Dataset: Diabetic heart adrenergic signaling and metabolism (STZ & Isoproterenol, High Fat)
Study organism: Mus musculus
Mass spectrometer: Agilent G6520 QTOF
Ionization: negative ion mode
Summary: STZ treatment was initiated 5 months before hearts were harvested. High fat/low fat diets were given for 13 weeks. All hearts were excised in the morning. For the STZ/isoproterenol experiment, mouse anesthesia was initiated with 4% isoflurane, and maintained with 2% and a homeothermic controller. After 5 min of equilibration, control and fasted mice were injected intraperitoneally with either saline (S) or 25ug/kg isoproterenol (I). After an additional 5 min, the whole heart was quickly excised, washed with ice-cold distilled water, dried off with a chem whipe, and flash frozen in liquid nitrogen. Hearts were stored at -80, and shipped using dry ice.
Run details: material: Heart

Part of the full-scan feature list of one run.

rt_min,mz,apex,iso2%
26.59,738.368,1.7e3,-
26.59,717.379,1.6e3,-
26.60,699.383,4.5e3,-
26.60,675.359,2.4e3,-
26.60,655.355,1.8e3,-
26.60,423.278,1.8e3,-
26.62,673.367,4.2e3,-
26.62,753.378,2.7e3,-
26.62,729.367,2.4e3,-
26.62,793.396,2.0e3,54
26.62,737.366,1.9e3,-
26.62,268.904,1.8e3,-
26.62,608.380,1.6e3,-
26.63,727.366,2.7e3,-
26.63,675.366,2.5e3,-
26.63,765.365,1.7e3,-
26.63,582.371,1.6e3,-
26.65,433.298,1.1e4,-
26.65,709.355,2.0e3,-
26.65,755.402,1.9e3,-
26.67,489.284,3.2e3,-
26.67,735.371,2.2e3,-
26.68,581.370,3.6e3,-
26.68,247.046,2.4e3,-
26.68,194.938,2.0e3,-
26.68,345.091,1.7e3,-
26.68,711.358,1.6e3,-
26.70,407.283,7.5e3,-
26.70,461.280,4.8e3,-
26.70,459.309,2.5e3,-
26.70,791.389,1.9e3,-
26.70,476.332,1.8e3,-
26.72,447.278,3.7e3,-
26.72,390.256,2.7e3,-
26.73,449.293,3.6e3,-
26.73,275.223,3.1e3,-
26.75,487.286,5.4e3,-
26.75,242.179,1.8e3,-
26.77,455.136,4.0e3,55
26.77,435.284,2.9e3,-
26.80,325.036,1.8e4,46
26.80,289.060,1.4e4,-
26.80,401.151,2.5e3,-
26.80,403.013,2.4e3,-
26.80,463.281,2.3e3,-
26.80,309.105,1.9e3,-
26.82,211.082,7.3e4,6
26.82,93.037,4.8e4,-
26.82,271.103,3.0e4,6
26.82,59.017,2.7e4,-
26.82,679.220,3.7e3,55
26.82,445.281,1.6e3,-
26.83,157.126,4.6e3,-
26.83,563.121,2.7e3,45
26.83,230.989,2.0e3,-
26.83,521.126,1.9e3,-
26.83,174.062,1.7e3,-
26.83,393.035,1.7e3,-
26.90,462.278,1.6e3,-
26.92,248.976,5.1e3,-
26.92,399.056,2.6e3,-
26.93,171.141,4.1e3,-
26.95,280.986,2.6e3,-
26.97,196.907,2.0e3,-
27.00,330.983,4.1e3,-
27.00,394.980,1.6e3,-
27.02,285.101,2.0e4,12
27.02,345.112,3.0e3,-
27.05,380.979,7.1e3,-
27.07,444.976,3.4e3,-
27.10,259.924,1.7e3,-
27.12,430.977,7.9e3,-
27.12,494.972,3.5e3,-
27.12,522.114,1.7e3,-
27.12,467.138,1.7e3,-
27.15,519.113,1.0e4,54
27.15,199.172,2.2e3,-
27.18,466.136,4.0e3,-
27.20,544.970,2.2e3,-
27.22,480.974,3.5e3,-
27.23,465.136,9.2e3,-
27.25,325.034,2.0e3,-
27.30,489.282,2.0e3,-
27.30,391.284,1.6e3,-
27.31,265.151,1.2e4,6
27.33,359.121,3.7e3,-
27.35,283.266,2.7e3,-
27.35,579.081,1.8e3,64
27.35,289.064,1.6e3,-
27.36,227.204,4.6e3,-
27.36,466.161,2.9e3,-
27.38,543.103,3.2e3,44
27.40,441.135,8.4e4,44
27.40,309.175,1.7e3,-
27.41,405.159,9.5e4,13
27.41,465.165,8.5e3,-
27.43,427.141,3.0e3,-
27.46,241.219,4.4e3,-
27.46,461.281,2.4e3,-
27.48,311.170,3.5e3,-
27.55,713.188,2.0e3,-
27.56,421.229,1.4e4,10
27.58,293.183,5.2e3,-
27.60,174.958,1.9e3,-
27.61,289.064,1.8e3,-
27.63,325.187,4.9e3,-
27.63,173.960,2.0e3,-
27.66,255.235,2.3e4,2
27.71,247.045,2.1e3,-
27.73,307.197,1.8e3,-
27.76,310.904,1.7e3,-
27.80,339.202,2.7e3,-
27.81,479.178,3.9e3,-
27.81,515.154,3.9e3,58
27.81,269.250,2.2e3,-
27.85,233.047,1.7e3,-
27.93,321.210,1.7e3,-
28.04,257.927,2.0e3,-
28.13,233.047,1.7e3,-
28.13,146.030,1.6e3,-
28.16,283.267,1.5e4,4
28.18,275.110,1.6e3,-
28.39,367.246,2.8e3,-
28.39,312.909,1.7e3,-
28.39,639.211,1.7e3,-
28.41,332.273,3.7e3,-
28.41,292.897,1.7e3,-
28.41,461.281,1.7e3,-
28.44,263.009,2.3e3,-
28.48,391.291,8.7e3,-
28.49,635.211,1.6e4,55
28.49,599.235,1.2e4,-
28.49,465.133,1.6e3,-
28.51,331.271,1.4e4,-
28.53,392.293,2.6e3,-
28.59,176.904,1.6e3,-
28.61,659.201,2.2e3,-
28.74,232.997,2.0e3,-
28.86,176.899,1.7e3,-
29.01,275.109,1.6e3,-
29.01,465.132,1.6e3,-
29.02,233.046,1.8e3,-
29.14,257.926,2.0e3,-
29.19,390.310,2.0e3,-
29.24,292.893,1.7e3,-
29.29,275.109,1.8e3,-
29.29,176.902,1.7e3,-
29.45,329.291,1.0e4,-
29.49,176.899,1.9e3,-
29.54,390.313,2.2e3,-
29.60,389.312,6.8e3,-
29.75,247.048,2.5e3,-
29.87,265.150,1.8e3,-
29.93,289.061,2.4e3,-
29.97,793.311,2.2e3,-
30.00,285.101,1.7e3,-
30.02,829.286,2.5e3,-
30.02,325.029,2.1e3,39
30.07,831.284,1.9e3,-
30.08,247.048,2.5e3,-
30.18,288.910,2.3e3,-
30.61,234.925,1.9e3,-
30.63,233.046,2.2e3,-
30.76,208.073,1.7e3,-
30.78,233.044,1.7e3,-
30.78,257.927,1.7e3,-
30.86,807.992,1.9e3,-
30.88,325.032,1.7e3,-
30.90,232.998,2.0e3,-
30.90,233.048,2.0e3,-
31.21,233.002,1.7e3,-
31.43,233.926,1.8e3,-
31.49,271.102,1.8e3,-
31.54,233.045,2.2e3,-
31.56,285.100,1.8e3,-
31.63,234.924,1.8e3,-
31.87,325.030,2.2e3,-
31.89,248.975,1.8e3,-
31.92,465.132,1.6e3,-
31.97,263.009,1.7e3,-
32.02,233.002,1.8e3,-
32.04,275.109,1.6e3,-
32.16,233.046,2.2e3,-
32.29,233.000,2.0e3,-
32.29,288.912,1.8e3,-
32.39,406.161,1.9e3,-
32.59,233.926,1.6e3,-
32.64,288.911,1.8e3,-
32.79,807.993,1.8e3,-
32.79,176.899,1.7e3,-
32.87,312.910,1.9e3,-
32.92,275.108,1.7e3,-
32.94,443.133,2.0e3,-
33.20,312.911,1.6e3,-
33.27,233.045,2.2e3,-
33.40,258.921,4.0e3,-
33.55,443.136,1.9e3,-
33.83,176.899,1.6e3,-
33.90,255.233,3.0e3,-
34.41,247.045,3.0e3,-
